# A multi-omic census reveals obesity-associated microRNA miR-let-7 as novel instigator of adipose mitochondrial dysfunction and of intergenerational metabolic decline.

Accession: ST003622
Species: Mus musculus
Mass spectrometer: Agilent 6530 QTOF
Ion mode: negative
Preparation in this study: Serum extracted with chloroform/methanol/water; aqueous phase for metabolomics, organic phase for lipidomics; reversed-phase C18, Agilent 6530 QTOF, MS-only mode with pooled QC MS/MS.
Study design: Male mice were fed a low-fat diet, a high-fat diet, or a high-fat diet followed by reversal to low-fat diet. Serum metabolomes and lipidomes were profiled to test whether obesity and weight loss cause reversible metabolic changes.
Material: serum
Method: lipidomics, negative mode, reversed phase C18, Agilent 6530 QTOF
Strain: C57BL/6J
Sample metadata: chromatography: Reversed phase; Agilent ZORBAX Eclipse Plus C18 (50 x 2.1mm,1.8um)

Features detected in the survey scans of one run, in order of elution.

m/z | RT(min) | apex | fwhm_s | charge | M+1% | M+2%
655.421 | 2.52 | 2.8e3 | 6 | 1 | 45 | -
422.144 | 2.52 | 1.7e3 | 5 | - | - | -
352.217 | 2.53 | 1.1e3 | 3 | - | - | -
423.148 | 2.53 | 1.6e3 | 3 | - | - | -
218.934 | 2.53 | 1.1e3 | 7 | - | - | -
447.214 | 2.53 | 1.1e3 | 10 | - | - | -
134.868 | 2.53 | 1.1e3 | 21 | - | - | -
151.003 | 2.54 | 1.3e3 | 8 | - | - | -
448.182 | 2.55 | 1.1e3 | 4 | - | - | -
217.125 | 2.56 | 2.0e3 | 5 | - | - | -
219.011 | 2.56 | 1.4e3 | 4 | - | - | -
448.177 | 2.56 | 1.2e3 | 4 | - | - | -
221.017 | 2.57 | 1.6e3 | 9 | - | - | -
146.975 | 2.57 | 1.5e3 | 16 | - | - | -
181.071 | 2.57 | 1.5e3 | 4 | - | - | -
253.031 | 2.57 | 1.1e3 | 8 | - | - | -
269.248 | 2.58 | 1.4e3 | 6 | - | - | -
307.230 | 2.58 | 1.4e3 | 6 | - | - | -
709.021 | 2.58 | 1.3e3 | 17 | - | - | -
96.971 | 2.58 | 1.2e3 | 21 | - | - | -
423.152 | 2.59 | 1.9e3 | 9 | - | - | -
269.250 | 2.59 | 1.3e3 | 5 | - | - | -
422.143 | 2.61 | 1.9e3 | 4 | - | - | -
195.086 | 2.61 | 1.3e3 | 6 | - | - | -
305.218 | 2.62 | 1.9e3 | 19 | - | - | -
444.336 | 2.62 | 1.1e3 | 4 | - | - | -
422.150 | 2.62 | 2.0e3 | 13 | - | - | -
475.215 | 2.62 | 1.6e3 | 9 | - | - | -
405.224 | 2.62 | 1.5e3 | 9 | - | - | -
325.189 | 2.62 | 1.3e3 | 6 | - | - | -
627.019 | 2.63 | 2.0e3 | 18 | - | - | -
381.233 | 2.63 | 1.5e3 | 22 | 1 | 29 | -
468.325 | 2.63 | 1.2e3 | 8 | - | - | -
545.017 | 2.64 | 2.6e3 | 87 | - | - | -
310.178 | 2.64 | 1.1e3 | 16 | - | - | -
134.048 | 2.64 | 1.1e3 | 7 | - | - | -
485.281 | 2.64 | 1.1e3 | 7 | - | - | -
633.036 | 2.65 | 1.2e3 | 17 | - | - | -
217.121 | 2.66 | 1.8e3 | 3 | - | - | -
233.030 | 2.66 | 1.6e3 | 13 | - | - | -
219.008 | 2.66 | 1.2e3 | 6 | - | - | -
218.936 | 2.66 | 1.1e3 | 7 | - | - | -
216.940 | 2.67 | 1.3e3 | 8 | - | - | -
101.005 | 2.67 | 1.8e3 | 29 | - | - | -
479.320 | 2.67 | 1.5e3 | 5 | - | - | -
340.127 | 2.67 | 1.4e3 | 39 | - | - | -
130.947 | 2.67 | 1.3e3 | 18 | - | - | -
448.177 | 2.67 | 1.2e3 | 9 | - | - | -
397.229 | 2.68 | 2.1e3 | 53 | 1 | 31 | -
389.294 | 2.68 | 2.1e3 | 3 | - | - | -
671.268 | 2.68 | 1.8e3 | 6 | 1 | 46 | 46
441.256 | 2.68 | 1.6e3 | 8 | - | - | -
500.173 | 2.68 | 1.1e3 | 5 | - | - | -
223.140 | 2.69 | 1.4e3 | 4 | - | - | -
218.933 | 2.69 | 1.1e3 | 4 | - | - | -
457.001 | 2.70 | 1.4e3 | 10 | - | - | -
816.504 | 2.70 | 1.3e3 | 6 | 1 | 61 | -
425.259 | 2.71 | 1.1e3 | 4 | - | - | -
155.002 | 2.72 | 1.6e3 | 4 | - | - | -
239.097 | 2.72 | 1.5e3 | 5 | - | - | -
291.011 | 2.72 | 1.5e3 | 9 | - | - | -
217.126 | 2.72 | 1.8e3 | 14 | - | - | -
983.008 | 2.72 | 1.5e3 | 20 | - | - | -
283.043 | 2.73 | 1.3e3 | 6 | - | - | -
497.292 | 2.73 | 1.2e3 | 4 | - | - | -
523.364 | 2.73 | 1.2e3 | 7 | 1 | 55 | -
341.115 | 2.74 | 2.5e3 | 17 | - | - | -
305.221 | 2.74 | 2.2e3 | 6 | - | - | -
291.202 | 2.74 | 2.0e3 | 32 | - | - | -
311.173 | 2.74 | 1.6e3 | 12 | - | - | -
511.233 | 2.74 | 1.2e3 | 7 | - | - | -
283.036 | 2.74 | 1.2e3 | 11 | - | - | -
441.253 | 2.75 | 1.5e3 | 12 | - | - | -
915.529 | 2.75 | 1.2e3 | 3 | - | - | -
773.481 | 2.75 | 1.1e3 | 13 | - | - | -
276.998 | 2.76 | 1.9e3 | 3 | - | - | -
805.992 | 2.76 | 1.2e3 | 5 | - | - | -
421.253 | 2.77 | 2.3e3 | 5 | - | - | -
503.252 | 2.77 | 1.7e3 | 7 | - | - | -
771.250 | 2.77 | 1.4e3 | 9 | - | - | -
501.206 | 2.77 | 1.1e3 | 7 | - | - | -
689.248 | 2.77 | 2.6e3 | 8 | - | - | -
1200.234 | 2.77 | 2.4e3 | 6 | 1 | 41 | -
621.365 | 2.77 | 1.5e3 | 3 | - | - | -
847.237 | 2.77 | 1.1e3 | 8 | - | - | -
821.468 | 2.78 | 2.7e3 | 5 | 1 | 51 | -
347.224 | 2.78 | 2.5e3 | 6 | - | - | -
883.676 | 2.78 | 2.3e3 | 4 | 1 | 70 | -
965.680 | 2.78 | 2.2e3 | 4 | 1 | 66 | -
903.452 | 2.78 | 2.1e3 | 6 | 1 | 58 | -
620.370 | 2.78 | 1.9e3 | 7 | - | - | -
909.469 | 2.78 | 1.7e3 | 5 | 1 | 58 | -
765.234 | 2.78 | 1.7e3 | 8 | - | - | -
429.229 | 2.78 | 1.6e3 | 6 | - | - | -
1047.684 | 2.78 | 1.6e3 | 4 | 1 | 66 | -
1038.738 | 2.78 | 1.5e3 | 4 | 1 | 71 | -
579.219 | 2.78 | 1.3e3 | 3 | - | - | -
555.260 | 2.78 | 1.2e3 | 6 | - | - | -
620.364 | 2.79 | 2.1e3 | 4 | - | - | -
657.441 | 2.79 | 2.0e3 | 4 | 1 | 43 | -
